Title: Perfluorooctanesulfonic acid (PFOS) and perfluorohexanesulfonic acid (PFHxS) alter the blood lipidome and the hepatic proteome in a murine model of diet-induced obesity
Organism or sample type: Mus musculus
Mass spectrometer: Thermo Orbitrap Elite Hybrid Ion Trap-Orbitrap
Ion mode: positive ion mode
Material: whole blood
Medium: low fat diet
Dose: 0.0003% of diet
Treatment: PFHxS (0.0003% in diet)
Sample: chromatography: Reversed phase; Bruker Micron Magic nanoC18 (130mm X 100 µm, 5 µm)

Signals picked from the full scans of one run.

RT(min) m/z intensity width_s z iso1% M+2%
25.25 500.799 1.6e3 13 2 59 -
25.25 464.894 7.8e2 25 - - -
25.25 653.142 7.1e2 49 - - -
25.29 628.383 1.2e4 14 2 63 -
25.29 633.338 1.1e4 15 2 55 -
25.29 630.330 5.7e3 13 2 65 -
25.29 492.285 1.4e3 13 - - -
25.29 450.873 1.3e3 19 - - -
25.29 638.316 1.1e3 13 2 44 -
25.29 1046.604 9.5e2 31 - - -
25.29 1089.627 8.9e2 37 - - -
25.29 618.268 6.9e2 21 - - -
25.32 670.839 3.2e3 22 2 67 -
25.32 662.325 3.1e3 17 2 46 -
25.32 668.361 3.1e3 26 2 53 -
25.32 441.298 1.2e3 67 - - -
25.32 681.299 9.0e2 14 - - -
25.32 678.821 7.5e2 19 2 91 -
25.32 369.122 6.3e2 16 - - -
25.34 651.335 5.0e3 25 2 75 -
25.34 679.352 1.3e3 32 1 36 -
25.34 684.307 1.3e3 19 - - -
25.34 653.292 1.2e3 19 - - -
25.34 681.830 1.1e3 27 2 77 -
25.34 480.801 6.5e2 12 - - -
25.36 670.308 1.1e3 15 - - -
25.36 625.274 9.4e2 14 2 58 -
25.36 472.288 7.9e2 10 - - -
25.36 644.778 7.0e2 26 - - -
25.36 604.799 6.8e2 13 - - -
25.36 655.769 6.6e2 22 - - -
25.40 659.848 4.3e3 36 2 70 -
25.40 394.301 6.8e2 32 - - -
25.43 676.874 7.1e2 35 - - -
25.48 775.706 1.0e3 10 3 97 -
25.48 679.854 9.0e2 50 - - -
25.51 652.874 1.2e4 17 2 65 -
25.51 650.396 1.1e4 17 2 59 -
25.51 655.352 5.2e3 21 2 65 -
25.51 652.343 3.5e3 19 2 70 -
